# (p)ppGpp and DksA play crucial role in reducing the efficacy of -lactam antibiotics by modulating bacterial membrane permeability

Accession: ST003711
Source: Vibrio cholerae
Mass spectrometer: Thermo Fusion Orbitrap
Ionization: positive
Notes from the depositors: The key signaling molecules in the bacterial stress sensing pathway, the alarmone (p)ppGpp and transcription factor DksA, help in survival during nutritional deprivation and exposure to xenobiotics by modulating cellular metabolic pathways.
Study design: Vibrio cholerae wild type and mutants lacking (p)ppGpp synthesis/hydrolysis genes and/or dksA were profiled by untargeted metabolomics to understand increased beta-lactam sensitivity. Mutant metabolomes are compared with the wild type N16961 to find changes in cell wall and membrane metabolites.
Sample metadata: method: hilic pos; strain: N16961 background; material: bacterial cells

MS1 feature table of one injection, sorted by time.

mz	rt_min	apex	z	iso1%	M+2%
325.0881	3.89	3.7e4	-	-	-
457.1094	3.89	1.3e4	-	-	-
472.9532	3.89	1.3e4	-	-	-
474.9505	3.89	1.2e4	-	-	-
446.2611	3.89	1.1e4	-	-	-
247.9712	3.89	1.1e4	-	-	-
379.9926	3.89	1.0e4	-	-	-
566.0441	3.89	8.9e3	-	-	-
550.0700	3.89	8.8e3	-	-	-
438.8293	3.89	8.4e3	-	-	-
334.1120	3.89	8.0e3	-	-	-
375.8336	3.89	7.0e3	-	-	-
221.0184	3.89	6.9e3	-	-	-
381.8597	3.89	6.9e3	-	-	-
344.0158	3.89	6.2e3	-	-	-
492.9220	3.89	6.1e3	-	-	-
416.9919	3.89	5.9e3	-	-	-
227.0429	3.92	3.6e4	-	-	-
413.8076	3.92	3.6e4	-	-	-
353.2224	3.92	2.8e4	-	-	-
397.8335	3.92	2.5e4	-	-	-
395.8365	3.92	2.2e4	-	-	-
248.0181	3.92	2.1e4	-	-	-
415.8050	3.92	1.9e4	-	-	-
189.0870	3.92	1.7e4	-	-	-
337.8777	3.92	1.6e4	-	-	-
339.8751	3.92	1.4e4	-	-	-
561.6727	3.92	1.4e4	-	-	-
399.8309	3.92	1.2e4	-	-	-
487.7403	3.92	1.1e4	-	-	-
211.0689	3.92	1.0e4	-	-	-
489.7376	3.92	7.5e3	-	-	-
219.0027	3.95	1.6e4	-	-	-
545.6987	3.95	1.4e4	-	-	-
290.0860	3.95	1.3e4	-	-	-
563.6700	3.95	1.2e4	-	-	-
402.2348	3.95	1.1e4	-	-	-
167.0815	3.95	1.1e4	-	-	-
417.9483	3.95	7.0e3	-	-	-
159.1128	3.95	5.9e3	-	-	-
274.1761	3.98	1.0e4	-	-	-
300.1377	4.01	1.8e4	-	-	-
238.9929	4.01	7.6e3	-	-	-
758.2217	4.01	7.6e3	-	-	-
556.2753	4.01	6.8e3	-	-	-
260.1605	4.04	5.3e4	1	11	-
395.1423	4.04	5.0e4	-	-	-
680.4803	4.04	2.8e4	-	-	-
194.1387	4.04	1.0e4	-	-	-
389.0950	4.04	6.8e3	-	-	-
262.7580	4.07	6.9e4	-	-	-
320.7167	4.07	3.8e4	-	-	-
244.7869	4.07	2.9e4	-	-	-
254.9668	4.07	2.4e4	-	-	-
213.8472	4.07	2.2e4	-	-	-
794.7875	4.07	1.1e4	-	-	-
365.7072	4.07	1.0e4	-	-	-
777.8523	4.07	9.8e3	-	-	-
212.1394	4.07	9.1e3	-	-	-
236.9153	4.07	8.9e3	-	-	-
880.5022	4.07	8.4e3	-	-	-
885.4574	4.07	7.5e3	-	-	-
276.2534	4.07	7.4e3	-	-	-
141.9128	4.07	7.1e3	-	-	-
924.3579	4.07	6.4e3	-	-	-
138.0662	4.10	7.5e4	-	-	-
512.1738	4.10	3.6e4	-	-	-
322.7140	4.10	2.4e4	-	-	-
287.7798	4.10	2.3e4	-	-	-
136.0216	4.10	2.1e4	-	-	-
314.0637	4.10	1.8e4	-	-	-
563.8022	4.10	1.3e4	-	-	-
328.8994	4.10	1.1e4	-	-	-
303.1663	4.10	1.0e4	-	-	-
796.7844	4.10	1.0e4	-	-	-
836.6463	4.10	1.0e4	-	-	-
822.6694	4.10	9.8e3	-	-	-
864.5280	4.10	9.1e3	-	-	-
863.5670	4.10	9.1e3	-	-	-
800.7788	4.10	8.9e3	-	-	-
882.4995	4.10	8.7e3	-	-	-
273.8032	4.10	8.5e3	-	-	-
448.2542	4.10	8.2e3	-	-	-
445.1202	4.10	8.2e3	-	-	-
803.7374	4.10	8.0e3	-	-	-
862.5313	4.10	6.6e3	-	-	-
99.0806	4.10	6.4e3	-	-	-
847.5932	4.10	6.4e3	-	-	-
889.4519	4.10	6.1e3	-	-	-
355.9813	4.13	5.5e4	-	-	-
235.1540	4.13	3.1e4	-	-	-
318.7195	4.13	2.7e4	-	-	-
121.0397	4.13	2.1e4	-	-	-
363.7097	4.13	1.8e4	-	-	-
861.5696	4.13	1.3e4	-	-	-
859.5727	4.13	1.2e4	-	-	-
857.5756	4.13	8.9e3	-	-	-
878.5051	4.13	8.1e3	-	-	-
773.8583	4.13	7.4e3	-	-	-
801.7398	4.13	7.2e3	-	-	-
